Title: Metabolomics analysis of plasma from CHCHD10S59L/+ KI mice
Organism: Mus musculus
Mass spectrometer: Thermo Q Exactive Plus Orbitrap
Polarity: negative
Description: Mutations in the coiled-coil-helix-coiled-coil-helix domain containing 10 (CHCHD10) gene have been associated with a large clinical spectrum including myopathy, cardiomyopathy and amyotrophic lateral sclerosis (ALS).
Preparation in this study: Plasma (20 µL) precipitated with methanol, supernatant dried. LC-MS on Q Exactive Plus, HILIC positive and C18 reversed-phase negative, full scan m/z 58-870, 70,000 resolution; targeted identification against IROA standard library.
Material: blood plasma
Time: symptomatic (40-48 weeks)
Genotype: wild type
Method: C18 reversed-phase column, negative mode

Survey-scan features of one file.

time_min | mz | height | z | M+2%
0.02 | 424.784 | 4.4e5 | - | -
0.02 | 250.859 | 1.4e5 | - | -
0.02 | 334.864 | 8.7e5 | - | -
0.02 | 408.789 | 8.2e5 | - | -
0.02 | 335.862 | 7.6e5 | - | -
0.02 | 554.720 | 6.0e5 | - | -
0.02 | 306.869 | 5.1e5 | - | -
0.02 | 321.873 | 5.0e5 | - | -
0.02 | 262.859 | 4.9e5 | - | -
0.02 | 498.785 | 4.3e5 | - | -
0.02 | 349.868 | 3.9e5 | - | -
0.02 | 280.869 | 2.6e5 | - | -
0.02 | 484.790 | 2.6e5 | - | -
0.02 | 421.798 | 2.2e5 | - | -
0.02 | 340.836 | 1.9e5 | - | -
0.02 | 466.817 | 1.6e5 | - | -
0.02 | 324.835 | 1.5e5 | - | -
0.02 | 325.834 | 1.5e5 | - | -
0.02 | 472.761 | 1.3e5 | - | -
0.03 | 252.830 | 1.6e5 | - | -
0.13 | 162.838 | 5.6e5 | - | -
0.13 | 187.860 | 1.4e5 | - | -
0.14 | 134.874 | 1.7e5 | - | -
0.15 | 164.835 | 1.9e5 | - | -
0.16 | 136.871 | 1.7e5 | - | -
0.17 | 160.841 | 6.2e5 | - | -
0.19 | 119.034 | 3.6e5 | - | -
0.19 | 168.836 | 2.8e5 | - | -
0.21 | 105.935 | 3.0e5 | - | -
0.23 | 232.764 | 1.3e5 | - | -
0.25 | 119.034 | 3.5e5 | - | -
0.27 | 170.833 | 4.3e5 | 1 | 50
0.30 | 118.932 | 2.0e5 | - | -
0.31 | 290.854 | 2.7e5 | - | -
0.32 | 163.897 | 1.6e5 | - | -
0.37 | 117.918 | 3.7e5 | - | -
0.37 | 205.839 | 2.3e5 | - | -
0.38 | 136.891 | 3.7e5 | - | -
0.39 | 162.893 | 5.0e5 | - | -
0.39 | 306.860 | 1.8e5 | - | -
0.39 | 135.894 | 1.5e5 | - | -
0.40 | 257.857 | 3.0e5 | - | -
0.40 | 348.860 | 2.8e5 | - | -
0.41 | 117.918 | 4.4e5 | - | -
0.41 | 100.925 | 2.5e5 | - | -
0.41 | 274.859 | 1.2e5 | - | -
0.41 | 374.785 | 1.3e5 | 1 | -
0.42 | 156.894 | 3.1e5 | - | -
0.42 | 158.892 | 2.2e5 | - | -
0.42 | 207.836 | 2.0e5 | - | -
0.43 | 237.930 | 2.1e5 | - | -
0.43 | 161.893 | 2.1e5 | - | -
0.43 | 190.888 | 1.5e5 | - | -
0.43 | 117.924 | 1.5e5 | - | -
0.43 | 199.851 | 2.0e5 | - | -
0.44 | 148.918 | 1.2e5 | - | -
0.44 | 224.861 | 1.9e5 | - | -
0.45 | 118.932 | 4.1e5 | - | -
0.46 | 251.822 | 2.6e5 | - | -
0.46 | 315.864 | 2.1e5 | - | -
0.47 | 187.850 | 1.8e5 | - | -
0.47 | 187.888 | 1.2e5 | - | -
0.48 | 191.846 | 1.9e5 | - | -
0.49 | 220.849 | 1.3e5 | - | -
0.49 | 217.854 | 1.2e5 | - | -
0.50 | 333.782 | 1.3e5 | - | -
0.50 | 368.750 | 1.2e5 | - | -
0.50 | 188.887 | 1.2e5 | - | -
0.50 | 118.932 | 4.5e5 | - | -
0.50 | 356.831 | 3.2e5 | - | -
0.51 | 311.852 | 4.1e5 | - | -
0.51 | 241.883 | 2.3e5 | - | -
0.51 | 257.914 | 2.2e5 | - | -
0.51 | 160.892 | 3.4e5 | - | -
0.51 | 376.784 | 2.3e5 | - | -
0.52 | 146.923 | 3.0e5 | - | -
0.52 | 161.925 | 1.8e5 | - | -
0.52 | 285.909 | 3.1e5 | - | -
0.53 | 117.924 | 1.6e5 | - | -
0.53 | 216.853 | 4.6e5 | - | -
0.54 | 287.776 | 2.9e5 | - | -
0.54 | 276.858 | 1.3e5 | - | -
0.55 | 262.851 | 5.0e5 | - | -
0.55 | 233.947 | 2.7e5 | - | -
0.56 | 329.839 | 1.7e5 | 1 | -
0.56 | 209.935 | 1.5e5 | - | -
0.56 | 259.872 | 1.4e5 | - | -
0.56 | 173.871 | 2.2e5 | - | -
0.57 | 259.856 | 4.6e5 | - | -
0.57 | 233.856 | 4.0e5 | - | -
0.57 | 217.861 | 4.0e5 | - | -
0.57 | 381.787 | 2.8e5 | 1 | 38
0.57 | 104.927 | 2.8e5 | - | -
0.57 | 467.712 | 1.9e5 | - | -
0.58 | 350.859 | 4.8e5 | 1 | -
0.58 | 502.780 | 1.4e5 | - | -
0.58 | 101.924 | 1.3e5 | - | -
0.58 | 233.931 | 6.9e5 | - | -
0.58 | 342.825 | 3.0e5 | - | -
0.58 | 353.856 | 3.0e5 | - | -
0.58 | 205.861 | 2.8e5 | - | -
0.58 | 208.935 | 2.4e5 | - | -
0.58 | 200.858 | 2.4e5 | - | -
0.58 | 194.924 | 2.0e5 | - | -
0.58 | 413.792 | 2.0e5 | - | -
0.58 | 420.842 | 1.8e5 | - | -
0.59 | 305.968 | 1.5e5 | - | -
0.60 | 395.781 | 1.9e5 | - | -
0.60 | 145.929 | 1.3e5 | - | -
0.60 | 205.936 | 5.0e5 | - | -
0.60 | 159.893 | 3.4e5 | - | -
0.60 | 92.928 | 3.2e5 | - | -
0.60 | 469.782 | 2.5e5 | - | -
0.60 | 379.778 | 1.7e5 | - | -
0.60 | 278.854 | 7.3e5 | 1 | -
0.60 | 324.859 | 5.8e5 | - | -
0.60 | 218.854 | 2.9e5 | - | -
0.60 | 441.787 | 1.8e5 | - | -
0.60 | 203.845 | 1.7e5 | - | -
0.60 | 183.913 | 1.2e5 | - | -
0.61 | 163.941 | 6.1e5 | - | -
0.61 | 189.850 | 4.9e5 | - | -
0.61 | 500.785 | 3.0e5 | 1 | -
0.61 | 311.834 | 2.5e5 | - | -
0.61 | 97.930 | 1.4e5 | - | -
0.61 | 239.903 | 7.9e5 | - | -
0.61 | 179.936 | 6.2e5 | - | -
0.62 | 164.895 | 2.0e5 | - | -
0.63 | 439.815 | 1.7e5 | - | -
0.63 | 114.987 | 5.0e5 | - | -
0.63 | 482.812 | 4.5e5 | - | -
0.63 | 391.810 | 3.8e5 | 1 | -
0.63 | 466.835 | 2.4e5 | 1 | -
0.63 | 508.737 | 1.9e5 | - | -
0.63 | 431.790 | 1.8e5 | - | -
0.63 | 265.878 | 1.4e5 | - | -
0.63 | 363.889 | 1.4e5 | - | -
0.63 | 318.817 | 1.4e5 | - | -
0.63 | 281.855 | 1.3e5 | - | -
0.64 | 347.837 | 2.9e5 | 1 | -
0.64 | 324.883 | 2.7e5 | - | -
0.64 | 363.815 | 2.7e5 | - | -
0.64 | 247.887 | 2.6e5 | 1 | -
0.64 | 328.895 | 2.2e5 | - | -
0.64 | 319.890 | 1.6e5 | - | -
0.64 | 333.895 | 1.5e5 | - | -
0.64 | 244.892 | 1.4e5 | - | -
0.64 | 403.869 | 1.2e5 | - | -
0.64 | 330.840 | 8.5e5 | 1 | 9
0.64 | 322.887 | 6.6e5 | - | -
0.64 | 148.949 | 3.7e5 | - | -
0.64 | 217.865 | 3.6e5 | - | -
0.64 | 320.887 | 3.3e5 | - | -
0.64 | 344.890 | 2.1e5 | - | -
0.64 | 150.946 | 1.8e5 | - | -
0.64 | 289.889 | 1.7e5 | - | -
0.64 | 419.847 | 1.6e5 | - | -
0.64 | 273.911 | 1.5e5 | - | -
0.65 | 114.988 | 8.2e5 | - | -
0.65 | 444.820 | 6.1e5 | 1 | -
0.65 | 314.862 | 5.5e5 | - | -
0.65 | 360.867 | 5.2e5 | 1 | 17
0.65 | 389.887 | 4.9e5 | 1 | 31
0.65 | 294.886 | 4.4e5 | - | -
0.65 | 166.924 | 3.5e5 | - | -
0.65 | 184.903 | 3.2e5 | - | -
0.65 | 376.845 | 2.3e5 | - | -
0.65 | 558.800 | 1.4e5 | - | -
0.65 | 161.947 | 1.4e5 | - | -
0.65 | 136.931 | 1.3e5 | - | -
0.65 | 308.907 | 8.2e5 | - | -
0.65 | 386.940 | 7.5e5 | - | -
0.65 | 551.800 | 6.4e5 | 1 | -
0.65 | 200.881 | 4.5e5 | - | -
0.65 | 438.865 | 4.2e5 | - | -
0.65 | 218.982 | 3.8e5 | - | -
0.65 | 280.905 | 3.5e5 | - | -
0.65 | 634.840 | 3.1e5 | 1 | -
0.65 | 518.896 | 3.1e5 | 1 | 23
0.65 | 808.770 | 3.0e5 | 1 | -
0.65 | 452.846 | 2.9e5 | - | -
0.65 | 574.778 | 2.9e5 | - | -
0.65 | 649.804 | 2.9e5 | 1 | 37
0.65 | 460.798 | 2.7e5 | 1 | -
0.65 | 392.888 | 2.4e5 | 1 | 54
0.65 | 231.909 | 2.4e5 | - | -
0.65 | 590.756 | 2.2e5 | - | -
0.65 | 296.882 | 1.7e5 | - | -
0.65 | 521.843 | 1.6e5 | - | -
0.65 | 429.844 | 1.5e5 | - | -
0.65 | 450.845 | 1.5e5 | - | -
0.65 | 348.941 | 1.4e5 | - | -
0.65 | 596.793 | 1.4e5 | - | -
0.65 | 704.736 | 1.4e5 | - | -
0.65 | 678.812 | 6.6e5 | - | -
0.65 | 516.898 | 6.2e5 | - | -
0.65 | 665.781 | 5.5e5 | 1 | 28
0.65 | 519.845 | 5.3e5 | - | -
0.65 | 662.834 | 4.8e5 | 1 | 32
0.65 | 681.758 | 4.4e5 | - | -
0.65 | 387.941 | 3.8e5 | - | -
0.65 | 694.789 | 3.6e5 | - | -
0.65 | 517.899 | 3.6e5 | - | -
0.65 | 388.937 | 3.5e5 | 1 | -
0.65 | 408.866 | 3.1e5 | - | -
0.65 | 618.861 | 3.0e5 | 1 | 46
0.65 | 428.843 | 2.7e5 | - | -
0.65 | 504.882 | 2.6e5 | - | -
0.65 | 552.846 | 2.5e5 | - | -
0.65 | 406.910 | 2.3e5 | - | -
0.65 | 792.792 | 2.3e5 | 1 | 52
0.65 | 612.771 | 2.1e5 | - | -
0.65 | 795.739 | 2.1e5 | - | -
0.65 | 779.761 | 1.8e5 | - | -
0.65 | 680.810 | 1.7e5 | - | -
0.65 | 232.907 | 1.6e5 | - | -
0.65 | 538.827 | 1.5e5 | - | -
0.65 | 377.870 | 1.4e5 | - | -
0.65 | 522.847 | 1.4e5 | - | -
0.65 | 536.870 | 1.4e5 | - | -
0.65 | 454.841 | 1.3e5 | - | -
0.65 | 204.966 | 1.3e5 | - | -
0.66 | 278.908 | 8.0e5 | - | -
0.66 | 262.931 | 6.2e5 | 1 | 59
0.66 | 292.930 | 5.0e5 | - | -
0.66 | 422.888 | 4.5e5 | - | -
0.66 | 102.987 | 3.9e5 | - | -
0.66 | 568.823 | 2.3e5 | - | -
0.66 | 276.954 | 2.2e5 | - | -
0.66 | 506.878 | 1.6e5 | - | -
0.66 | 824.747 | 1.4e5 | - | -
0.66 | 316.859 | 1.3e5 | - | -
0.66 | 244.964 | 7.1e5 | 1 | 38
0.66 | 215.868 | 6.5e5 | - | -
0.66 | 118.965 | 6.4e5 | - | -
0.66 | 632.818 | 5.9e5 | - | -
0.66 | 600.863 | 5.9e5 | - | -
0.66 | 197.902 | 5.7e5 | - | -
0.66 | 227.894 | 3.7e5 | - | -
0.66 | 131.983 | 3.6e5 | - | -
0.66 | 746.798 | 3.6e5 | - | -
0.66 | 157.862 | 2.6e5 | - | -
0.66 | 199.899 | 2.3e5 | - | -
0.66 | 150.953 | 1.3e5 | - | -
0.67 | 340.947 | 7.8e5 | 1 | 23
0.67 | 117.918 | 7.6e5 | - | -
0.67 | 173.926 | 7.4e5 | - | -
0.67 | 538.893 | 6.8e5 | - | -
0.67 | 359.872 | 6.7e5 | - | -
0.67 | 133.923 | 5.5e5 | - | -
0.67 | 343.894 | 5.5e5 | - | -
0.67 | 268.869 | 5.3e5 | - | -
0.67 | 603.810 | 5.2e5 | - | -
0.67 | 473.852 | 5.1e5 | - | -
0.67 | 489.830 | 4.2e5 | - | -
0.67 | 752.814 | 4.0e5 | - | -
0.67 | 388.877 | 3.8e5 | - | -
0.67 | 145.923 | 3.4e5 | - | -
0.67 | 586.822 | 3.1e5 | - | -
0.67 | 100.925 | 2.8e5 | - | -
0.67 | 433.874 | 2.8e5 | - | -
0.67 | 382.850 | 2.6e5 | - | -
0.67 | 100.932 | 2.2e5 | - | -
0.67 | 142.928 | 2.2e5 | - | -
0.67 | 390.875 | 2.0e5 | - | -
0.67 | 398.826 | 1.9e5 | - | -
0.67 | 376.895 | 1.6e5 | - | -
0.67 | 572.842 | 1.5e5 | - | -
0.67 | 303.913 | 1.4e5 | - | -
0.67 | 314.874 | 1.3e5 | - | -
0.67 | 706.821 | 7.5e5 | - | -
0.67 | 456.864 | 7.1e5 | - | -
0.67 | 427.859 | 4.8e5 | - | -
0.67 | 654.809 | 4.5e5 | - | -
0.67 | 541.840 | 4.1e5 | - | -
0.67 | 495.846 | 3.1e5 | - | -
0.67 | 420.842 | 2.7e5 | - | -
0.67 | 336.856 | 2.2e5 | - | -
0.67 | 479.867 | 1.8e5 | - | -
0.67 | 640.831 | 1.7e5 | - | -
0.67 | 692.845 | 1.6e5 | - | -
0.67 | 320.879 | 1.4e5 | - | -
0.68 | 592.838 | 8.4e5 | 1 | 20
0.68 | 712.838 | 8.1e5 | 1 | -
0.68 | 524.851 | 7.7e5 | - | -
0.68 | 628.874 | 7.3e5 | - | -
0.68 | 411.882 | 5.3e5 | - | -
0.68 | 476.922 | 4.5e5 | - | -
0.68 | 184.915 | 3.8e5 | - | -
0.68 | 696.862 | 3.7e5 | - | -
0.68 | 544.910 | 2.8e5 | - | -
0.68 | 246.936 | 2.6e5 | - | -
0.68 | 608.812 | 2.5e5 | - | -
0.68 | 612.897 | 2.3e5 | - | -
0.68 | 563.833 | 2.3e5 | - | -
0.68 | 790.782 | 2.2e5 | - | -
0.68 | 630.872 | 1.7e5 | - | -
0.68 | 404.843 | 1.5e5 | - | -
0.68 | 540.824 | 1.4e5 | - | -
0.68 | 526.849 | 1.3e5 | - | -
0.68 | 511.820 | 1.3e5 | - | -
0.68 | 660.825 | 8.0e5 | 1 | -
0.68 | 371.901 | 6.5e5 | - | -
0.68 | 728.812 | 6.5e5 | 1 | -
0.68 | 780.825 | 5.6e5 | 1 | -
0.68 | 796.798 | 4.3e5 | - | -
0.68 | 676.800 | 3.7e5 | - | -
0.68 | 744.786 | 3.3e5 | - | -
0.68 | 848.811 | 2.1e5 | - | -
0.68 | 328.904 | 2.1e5 | - | -
0.68 | 297.901 | 1.9e5 | - | -
0.68 | 507.876 | 1.6e5 | - | -
0.69 | 566.904 | 5.5e5 | 1 | 19
0.69 | 634.892 | 3.5e5 | - | -
0.69 | 439.889 | 3.2e5 | - | -
0.69 | 531.870 | 3.0e5 | - | -
0.69 | 463.883 | 1.9e5 | - | -
0.69 | 702.880 | 1.9e5 | - | -
0.69 | 854.832 | 1.8e5 | - | -
0.69 | 501.863 | 1.4e5 | - | -
0.69 | 718.855 | 6.4e5 | 1 | 18
0.69 | 786.842 | 3.8e5 | - | -
0.69 | 864.785 | 2.4e5 | - | -
0.69 | 455.863 | 2.0e5 | - | -
0.69 | 381.863 | 1.7e5 | - | -
0.69 | 314.924 | 1.4e5 | - | -
0.69 | 763.845 | 1.3e5 | - | -
0.69 | 523.851 | 1.3e5 | - | -
0.69 | 500.915 | 1.3e5 | - | -
0.70 | 802.818 | 7.9e5 | 1 | 17
0.70 | 532.865 | 3.5e5 | - | -
0.70 | 464.877 | 3.5e5 | - | -
0.70 | 812.772 | 2.3e5 | - | -
0.70 | 685.826 | 1.8e5 | - | -
0.70 | 844.798 | 1.8e5 | - | -
0.70 | 764.849 | 1.7e5 | - | -
0.70 | 768.824 | 1.5e5 | - | -
0.70 | 784.797 | 1.5e5 | - | -
0.70 | 753.813 | 4.0e5 | 1 | -
0.70 | 711.832 | 2.8e5 | - | -
0.70 | 779.820 | 2.6e5 | 2 | -
0.70 | 776.811 | 2.3e5 | - | -
0.70 | 737.838 | 2.2e5 | - | -
0.70 | 771.832 | 2.0e5 | - | -
0.70 | 810.803 | 1.7e5 | 1 | -
0.70 | 809.838 | 1.5e5 | - | -
0.70 | 852.785 | 1.3e5 | - | -
0.70 | 720.817 | 1.2e5 | - | -
0.70 | 410.867 | 8.0e5 | - | -
0.70 | 818.792 | 7.5e5 | 1 | 30
0.70 | 698.791 | 7.4e5 | 1 | 37
0.70 | 562.816 | 4.7e5 | - | -
0.70 | 118.965 | 4.1e5 | - | -
0.70 | 847.806 | 2.6e5 | - | -
0.70 | 855.793 | 2.6e5 | 1 | -
0.70 | 516.888 | 2.1e5 | - | -
0.70 | 838.775 | 1.9e5 | - | -
0.70 | 703.845 | 1.4e5 | - | -
0.70 | 449.850 | 1.2e5 | - | -
0.70 | 742.816 | 1.2e5 | - | -
0.71 | 258.918 | 4.9e5 | - | -
0.71 | 834.766 | 4.7e5 | 1 | 56
0.71 | 761.800 | 3.3e5 | 1 | -
0.71 | 312.926 | 2.9e5 | - | -
0.71 | 850.740 | 2.7e5 | - | -
0.71 | 745.827 | 2.7e5 | 1 | -
0.71 | 863.781 | 2.7e5 | 2 | -
0.71 | 387.876 | 2.4e5 | - | -
0.71 | 412.865 | 2.1e5 | - | -
0.71 | 830.788 | 2.1e5 | - | -
0.71 | 112.953 | 2.1e5 | - | -
0.71 | 342.879 | 1.8e5 | - | -
0.71 | 792.861 | 1.6e5 | - | -
0.71 | 693.812 | 1.6e5 | - | -
0.71 | 398.886 | 1.4e5 | - | -
0.71 | 564.814 | 1.3e5 | - | -
0.71 | 766.779 | 6.6e5 | 1 | 29
0.71 | 630.803 | 5.8e5 | - | -
0.71 | 724.874 | 4.1e5 | - | -
0.71 | 782.752 | 3.0e5 | - | -
0.71 | 719.819 | 2.4e5 | - | -
0.71 | 805.826 | 2.3e5 | - | -
0.71 | 714.765 | 2.3e5 | - | -
0.71 | 735.793 | 1.8e5 | - | -
0.71 | 811.768 | 1.7e5 | - | -
0.72 | 821.801 | 3.8e5 | 1 | -
0.72 | 727.807 | 3.0e5 | - | -
0.72 | 684.815 | 2.7e5 | - | -
0.72 | 813.812 | 2.7e5 | 1 | -
0.72 | 787.807 | 2.6e5 | 2 | -
0.72 | 803.780 | 2.4e5 | 1 | -
0.72 | 480.853 | 2.0e5 | - | -
0.72 | 494.828 | 1.8e5 | - | -
0.72 | 632.802 | 1.7e5 | - | -
0.72 | 677.839 | 1.5e5 | - | -
0.72 | 669.850 | 1.4e5 | - | -
0.72 | 743.782 | 1.4e5 | - | -
0.72 | 656.886 | 8.0e5 | - | -
0.72 | 829.788 | 2.6e5 | - | -
0.72 | 770.786 | 2.5e5 | - | -
